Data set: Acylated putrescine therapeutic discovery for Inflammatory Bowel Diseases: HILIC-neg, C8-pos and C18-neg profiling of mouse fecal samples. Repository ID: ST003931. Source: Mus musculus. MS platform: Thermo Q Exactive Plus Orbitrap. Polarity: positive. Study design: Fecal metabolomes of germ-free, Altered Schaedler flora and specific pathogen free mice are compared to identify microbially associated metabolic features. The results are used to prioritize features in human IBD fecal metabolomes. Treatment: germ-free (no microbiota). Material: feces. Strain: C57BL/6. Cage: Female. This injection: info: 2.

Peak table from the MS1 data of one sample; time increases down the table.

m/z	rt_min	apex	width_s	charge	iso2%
667.416	6.82	6.3e5	5	1	20
585.432	6.82	6.3e5	5	1	-
697.841	6.82	5.3e5	7	3	-
854.632	6.82	4.1e5	7	1	-
352.358	6.82	3.9e5	4	1	-
614.448	6.82	3.0e5	7	3	-
423.326	6.83	5.6e5	5	-	-
635.452	6.83	2.4e5	4	-	-
425.342	6.84	9.5e5	4	1	-
599.773	6.84	3.5e5	6	3	-
447.324	6.84	2.7e5	4	-	-
832.618	6.85	4.6e5	9	2	-
619.447	6.85	2.7e5	5	2	-
538.896	6.85	2.3e5	8	-	-
683.165	6.85	5.4e5	6	-	-
657.434	6.85	4.9e5	4	-	-
608.690	6.85	2.5e5	4	-	-
561.090	6.86	4.3e5	9	3	-
413.267	6.86	4.0e5	10	1	-
434.335	6.86	2.8e5	6	-	-
668.824	6.86	6.9e5	7	3	-
698.510	6.86	4.3e5	7	-	-
455.314	6.86	2.6e5	11	1	-
683.500	6.87	6.1e5	7	3	-
721.847	6.87	2.4e5	5	3	-
653.815	6.87	6.9e5	8	-	-
546.749	6.88	7.3e5	10	3	-
668.490	6.88	6.6e5	8	-	-
812.110	6.88	2.5e5	7	-	-
776.559	6.88	2.3e5	6	-	-
810.605	6.88	1.1e6	10	2	-
453.371	6.88	8.5e5	4	1	-
413.378	6.88	5.2e5	4	1	-
597.683	6.88	2.5e5	7	-	-
654.484	6.89	4.1e5	7	-	-
692.496	6.89	3.0e5	7	-	-
707.171	6.89	2.3e5	2	3	-
775.890	6.89	2.8e5	6	3	-
399.347	6.89	2.5e5	4	1	-
546.416	6.90	7.8e5	9	-	-
639.474	6.90	7.4e5	7	1	-
790.900	6.90	2.8e5	6	-	-
678.489	6.90	2.6e5	5	-	-
654.818	6.90	2.4e5	7	-	-
654.149	6.91	7.9e5	7	1	-
692.831	6.91	3.1e5	6	3	-
677.821	6.91	2.7e5	8	3	-
761.215	6.91	3.1e5	7	3	-
575.921	6.91	2.3e5	6	-	-
639.139	6.92	6.7e5	8	-	-
663.481	6.92	3.2e5	7	-	-
600.451	6.92	3.2e5	3	-	-
463.379	6.92	2.5e5	6	-	-
950.194	6.92	2.3e5	7	2	-
639.808	6.93	4.3e5	7	-	-
586.677	6.93	3.4e5	7	-	-
439.355	6.93	3.0e5	6	1	-
761.884	6.93	2.6e5	6	-	-
564.413	6.93	2.4e5	7	-	-
746.874	6.94	4.4e5	7	1	-
625.133	6.94	4.2e5	8	-	-
927.680	6.94	2.6e5	9	2	-
624.465	6.95	6.8e5	9	-	-
648.470	6.95	3.6e5	8	-	-
575.671	6.95	2.9e5	7	-	-
663.814	6.95	2.3e5	8	-	-
564.664	6.95	3.3e5	6	-	-
449.154	6.96	5.6e5	93	1	-
663.146	6.96	3.1e5	7	-	-
624.799	6.96	7.0e5	8	-	-
906.167	6.96	3.8e5	8	-	-
648.805	6.96	3.4e5	8	-	-
553.657	6.96	3.2e5	6	-	-
553.406	6.96	2.8e5	6	2	-
671.487	6.96	2.5e5	5	-	-
516.479	6.97	4.5e5	4	1	-
746.539	6.97	3.6e5	7	-	-
633.795	6.97	3.5e5	8	-	-
747.208	6.97	3.0e5	6	-	-
717.523	6.97	6.3e5	7	-	-
634.207	6.97	2.2e5	6	-	-
609.789	6.98	7.4e5	8	3	-
883.654	6.98	3.8e5	9	-	-
905.666	6.98	3.2e5	7	-	-
542.400	6.98	2.4e5	7	-	-
595.782	6.98	4.1e5	8	-	-
731.864	6.98	4.0e5	8	3	-
682.578	6.98	3.2e5	4	1	-
703.182	6.99	4.5e5	8	-	-
400.379	6.99	4.1e5	4	1	-
419.329	6.99	2.9e5	4	-	-
634.130	6.99	3.2e5	6	3	-
542.902	6.99	2.4e5	6	-	-
595.113	7.00	6.9e5	9	3	-
717.189	7.00	5.4e5	7	-	-
884.155	7.00	4.1e5	8	-	-
732.533	7.00	3.4e5	7	-	-
717.857	7.00	4.1e5	7	-	-
542.651	7.00	3.1e5	7	-	-
619.455	7.00	2.8e5	9	-	-
703.517	7.00	2.7e5	7	-	-
393.334	7.01	9.9e5	4	1	-
814.528	7.01	6.1e5	5	1	-
702.513	7.01	6.0e5	8	3	-
617.419	7.01	5.8e5	5	-	-
623.201	7.01	2.8e5	6	-	-
531.393	7.01	2.4e5	6	2	-
579.463	7.01	3.7e5	4	1	-
726.856	7.01	2.3e5	7	-	-
405.314	7.01	2.2e5	5	1	-
688.841	7.02	2.4e5	7	-	-
884.656	7.02	2.2e5	9	-	-
580.438	7.02	7.0e5	9	-	-
688.507	7.02	5.0e5	7	-	-
399.399	7.02	3.9e5	4	1	-
861.640	7.03	5.3e5	9	2	-
581.107	7.03	3.8e5	9	-	-
531.644	7.03	3.1e5	6	-	-
619.120	7.03	2.6e5	7	-	-
618.422	7.03	2.3e5	5	-	-
488.447	7.03	2.2e5	5	1	-
383.331	7.03	1.2e6	5	1	-
421.383	7.03	9.1e5	5	1	-
687.838	7.03	6.6e5	9	3	-
692.469	7.03	3.2e5	5	1	-
600.937	7.03	3.1e5	6	-	-
973.806	7.03	2.8e5	3	1	-
810.248	7.03	2.5e5	6	-	-
612.194	7.04	3.3e5	6	-	-
485.361	7.04	2.6e5	5	1	-
732.685	7.04	2.5e5	4	1	-
580.772	7.04	7.0e5	8	-	-
608.433	7.04	5.5e5	4	1	-
795.572	7.04	3.2e5	7	3	-
411.324	7.04	2.8e5	5	-	-
611.943	7.04	2.7e5	5	2	-
601.188	7.05	3.7e5	6	-	-
404.410	7.05	3.3e5	4	1	-
445.368	7.05	2.6e5	4	-	-
839.627	7.05	1.2e6	9	-	-
673.162	7.05	8.7e5	7	-	-
371.400	7.05	5.1e5	5	1	-
726.520	7.05	2.3e5	6	-	-
505.404	7.05	3.8e5	4	1	-
795.237	7.05	2.9e5	6	1	-
566.766	7.05	2.6e5	10	-	-
553.441	7.05	2.3e5	4	-	-
1000.727	7.05	2.2e5	5	1	-
659.492	7.06	2.4e5	7	-	-
565.763	7.06	1.2e6	11	3	-
464.411	7.06	5.5e5	4	1	-
697.169	7.06	2.3e5	9	-	-
673.497	7.07	8.9e5	8	3	-
566.431	7.07	6.9e5	9	-	-
469.366	7.07	5.5e5	4	1	-
575.423	7.07	3.6e5	5	1	-
590.431	7.07	2.7e5	7	-	-
840.128	7.07	1.1e6	9	2	-
934.642	7.07	5.7e5	3	1	26
939.597	7.07	4.6e5	3	1	26
447.384	7.07	3.3e5	4	1	-
780.562	7.07	3.2e5	7	3	-
658.487	7.08	9.6e5	7	-	-
978.714	7.08	2.3e5	8	2	-
766.221	7.08	4.9e5	8	-	-
781.231	7.09	2.9e5	7	-	-
674.165	7.09	2.5e5	8	-	-
590.181	7.09	3.5e5	6	2	-
658.821	7.10	9.3e5	9	3	-
579.174	7.10	4.6e5	5	-	-
765.887	7.10	4.0e5	6	-	-
589.930	7.10	3.2e5	7	-	-
578.924	7.10	3.2e5	6	-	-
697.504	7.10	3.0e5	5	-	-
957.202	7.10	2.8e5	8	2	-
766.556	7.10	3.7e5	6	-	-
682.493	7.10	2.4e5	7	-	-
409.347	7.11	4.0e5	5	1	-
956.700	7.11	2.6e5	10	1	-
643.811	7.11	8.6e5	9	3	-
751.211	7.11	4.6e5	8	-	-
567.917	7.12	3.3e5	8	-	-
668.152	7.12	3.0e5	7	-	-
568.168	7.12	3.5e5	5	2	-
556.910	7.12	3.0e5	7	-	-
469.330	7.13	7.8e5	7	1	-
751.546	7.13	5.6e5	6	-	-
498.347	7.13	3.7e5	10	1	-
934.687	7.13	3.1e5	8	1	-
630.139	7.13	3.0e5	7	-	-
579.425	7.13	2.6e5	6	-	-
503.302	7.13	2.5e5	8	1	-
751.880	7.13	3.7e5	6	-	-
644.814	7.13	3.0e5	6	-	-
667.818	7.13	2.7e5	8	-	-
419.350	7.13	2.2e5	5	-	-
448.351	7.14	4.9e5	9	1	-
629.136	7.14	9.6e5	8	3	-
722.195	7.14	8.3e5	8	-	-
416.410	7.14	6.4e5	4	1	-
736.536	7.14	5.2e5	7	3	-
722.529	7.14	5.2e5	7	-	-
467.387	7.14	4.2e5	4	1	-
935.189	7.14	3.7e5	8	2	-
557.412	7.14	2.6e5	7	-	-
399.384	7.14	4.6e5	5	1	-
546.155	7.14	3.2e5	8	-	-
638.467	7.14	3.1e5	8	1	-
557.161	7.15	4.2e5	7	-	-
546.405	7.15	2.8e5	7	-	-
397.416	7.16	6.3e5	4	1	-
637.711	7.16	2.6e5	6	-	-
600.120	7.16	8.7e5	10	-	-
912.674	7.16	4.1e5	8	2	-
653.142	7.16	2.9e5	8	3	-
626.454	7.16	2.5e5	6	-	-
614.461	7.17	1.0e6	9	3	-
721.861	7.17	7.1e5	7	1	-
453.371	7.17	5.5e5	10	1	-
891.162	7.17	5.1e5	9	-	-
545.904	7.17	3.5e5	5	-	-
638.802	7.18	3.3e5	8	-	-
615.466	7.18	2.6e5	7	-	-
431.353	7.18	1.1e6	4	1	-
626.705	7.18	3.8e5	5	-	-
535.398	7.18	2.3e5	8	-	-
599.785	7.18	9.6e5	9	1	-
626.955	7.19	2.4e5	5	-	-
600.453	7.19	7.6e5	11	-	-
407.329	7.20	1.2e6	4	1	-
707.185	7.20	7.3e5	8	3	-
891.664	7.20	3.4e5	9	-	-
453.334	7.20	2.9e5	4	-	-
869.651	7.20	6.3e5	10	1	-
534.897	7.20	3.0e5	8	-	-
415.379	7.21	1.3e6	3	1	-
552.429	7.21	4.6e5	5	-	-
535.148	7.21	3.3e5	6	-	-
615.698	7.21	3.2e5	7	-	-
604.437	7.21	2.5e5	4	2	-
814.919	7.21	2.4e5	7	3	-
432.405	7.21	1.4e6	4	1	-
890.661	7.21	5.3e5	10	-	-
397.368	7.21	3.6e5	3	-	-
868.648	7.22	1.1e6	10	2	-
692.509	7.22	7.9e5	8	3	-
604.691	7.22	4.6e5	6	-	-
800.244	7.22	4.1e5	6	-	-
615.443	7.22	3.3e5	3	2	-
870.152	7.22	2.7e5	9	-	-
397.383	7.22	3.8e5	4	1	-
524.141	7.22	2.7e5	6	2	-
397.347	7.22	1.0e6	4	1	-
523.891	7.23	2.7e5	7	-	-
799.909	7.23	2.6e5	7	1	-
564.463	7.23	2.3e5	4	1	-
678.503	7.24	6.5e5	9	-	-
678.837	7.24	3.7e5	7	-	-
585.778	7.24	9.4e5	9	-	-
569.416	7.24	6.0e5	4	1	-
800.578	7.24	3.4e5	7	-	-
985.722	7.24	2.6e5	10	-	-
677.834	7.25	9.1e5	9	-	-
1008.236	7.25	2.4e5	7	-	-
770.558	7.26	4.5e5	8	3	-
582.678	7.26	4.1e5	7	-	-
571.421	7.26	3.8e5	7	-	-
682.449	7.26	3.8e5	4	1	-
593.435	7.26	3.3e5	7	2	-
986.223	7.26	2.8e5	7	-	-
678.168	7.26	9.9e5	9	1	-
478.426	7.26	5.8e5	4	1	-
593.685	7.26	4.3e5	7	-	-
653.454	7.26	4.1e5	7	1	-
785.234	7.26	3.2e5	7	3	-
568.428	7.27	1.1e6	8	-	-
599.447	7.27	9.6e5	7	-	-
755.883	7.27	5.2e5	8	-	-
963.708	7.27	3.4e5	8	-	-
582.427	7.27	3.1e5	7	2	-
702.175	7.27	2.7e5	8	-	-
663.159	7.27	1.0e6	9	3	-
964.711	7.29	2.4e5	8	-	-
469.330	7.30	6.5e5	5	-	-
756.217	7.30	6.2e5	7	1	-
964.210	7.30	4.4e5	6	-	-
756.886	7.30	2.6e5	8	-	-
641.215	7.30	3.3e5	6	-	-
648.483	7.31	1.2e6	9	-	-
634.477	7.31	8.5e5	8	-	-
560.415	7.31	4.1e5	7	2	-
672.490	7.31	2.6e5	9	3	-
657.815	7.31	2.3e5	9	-	-
741.207	7.31	6.7e5	6	3	-
560.665	7.31	4.9e5	7	2	-
756.552	7.31	4.4e5	7	-	-
571.672	7.32	4.5e5	7	-	-
941.695	7.32	3.8e5	9	1	-
252.046	7.32	2.5e5	32	-	-
571.922	7.32	4.0e5	5	-	-
640.964	7.32	2.2e5	8	-	-
409.347	7.33	1.0e6	4	1	-
727.201	7.33	5.6e5	8	-	-
634.811	7.33	3.9e5	9	-	-
549.659	7.33	3.8e5	7	-	-
652.222	7.33	2.8e5	6	-	-
658.149	7.33	2.3e5	7	-	-
634.142	7.33	1.3e6	9	-	-
442.405	7.33	5.8e5	4	1	-
942.196	7.33	4.3e5	9	-	-
646.428	7.33	4.2e5	4	1	-
549.408	7.33	3.8e5	9	-	-
834.267	7.33	2.8e5	7	-	-
629.958	7.34	2.8e5	6	2	-
633.808	7.35	1.3e6	9	-	-
619.132	7.35	1.1e6	9	3	-
712.191	7.35	1.0e6	9	-	-
726.532	7.35	7.5e5	8	3	-
549.909	7.35	3.3e5	7	-	-
641.466	7.35	2.8e5	6	-	-
538.903	7.35	2.5e5	8	-	-
919.682	7.35	5.1e5	8	2	-
630.209	7.35	3.4e5	7	2	-
619.202	7.36	4.2e5	7	-	-
727.535	7.36	2.8e5	7	-	-
527.395	7.36	3.0e5	8	-	-
402.349	7.36	2.5e5	3	1	-
618.951	7.37	3.1e5	7	1	-
538.401	7.38	3.3e5	7	-	-
608.195	7.38	4.1e5	8	2	-
711.857	7.38	8.1e5	9	1	-
366.140	7.38	7.8e5	4	-	-
650.360	7.38	7.7e5	5	2	-
597.189	7.38	4.5e5	7	-	-
538.652	7.38	3.9e5	7	-	-
527.896	7.38	2.3e5	8	-	-
697.181	7.39	1.1e6	9	-	-
897.669	7.39	9.9e5	9	2	-
608.466	7.39	9.1e5	4	1	8
697.850	7.39	7.6e5	8	-	-
712.526	7.39	6.2e5	9	-	-
431.352	7.39	2.3e5	4	-	-
462.147	7.39	7.3e5	5	1	-
607.945	7.39	3.5e5	7	1	-
804.916	7.40	3.9e5	7	1	-
697.516	7.40	1.2e6	9	-	-
354.373	7.40	3.1e5	4	1	-
685.466	7.41	8.8e5	5	1	11
527.645	7.41	3.6e5	8	-	-
899.173	7.41	3.3e5	8	-	-
663.484	7.41	1.3e6	3	1	10
645.473	7.41	5.2e5	5	-	-
683.509	7.41	4.3e5	7	-	-
698.184	7.41	3.6e5	8	-	-
566.419	7.41	3.6e5	3	-	-
805.250	7.41	2.8e5	7	-	-
790.909	7.41	2.8e5	6	-	-
790.240	7.42	4.9e5	7	-	-
596.938	7.42	4.2e5	6	2	-
682.506	7.42	1.2e6	7	-	-
369.352	7.42	9.0e5	3	1	-
706.599	7.42	2.5e5	4	1	-
1014.742	7.42	2.4e5	8	-	-
804.581	7.43	3.2e5	7	-	-
516.388	7.43	2.4e5	7	2	-
775.899	7.43	4.6e5	7	-	-
668.834	7.43	4.5e5	8	-	-
789.906	7.43	4.3e5	7	-	-
608.445	7.43	2.7e5	8	-	-
775.230	7.44	5.1e5	6	3	-
790.575	7.44	3.5e5	8	-	-
692.172	7.44	2.4e5	8	-	-
704.583	7.44	2.4e5	5	-	-
586.182	7.44	5.7e5	7	2	-
575.175	7.44	5.4e5	8	2	-
575.427	7.44	4.3e5	7	-	-
992.729	7.44	3.2e5	7	2	-
1015.244	7.44	2.8e5	6	1	-
516.639	7.44	2.5e5	7	2	-
671.561	7.44	2.4e5	5	1	-
650.536	7.45	9.4e5	9	1	-
631.494	7.45	5.2e5	5	1	-
736.698	7.45	3.3e5	4	1	22
613.484	7.45	2.3e5	5	1	-
776.233	7.45	2.2e5	7	-	-
430.405	7.45	5.6e5	4	1	-
586.433	7.45	4.0e5	8	-	-
648.521	7.45	3.3e5	5	1	-
797.718	7.45	3.2e5	3	1	-
655.976	7.45	2.4e5	7	-	-
760.555	7.46	6.5e5	7	1	-
655.726	7.46	3.2e5	7	-	-
761.224	7.46	6.0e5	8	-	-
656.495	7.46	4.8e5	9	1	-
970.716	7.46	3.8e5	9	-	-
564.670	7.46	2.5e5	7	-	-
677.162	7.46	2.3e5	9	3	-
653.824	7.46	1.0e6	8	-	-
585.931	7.46	4.1e5	7	1	-
644.719	7.46	3.7e5	6	2	-
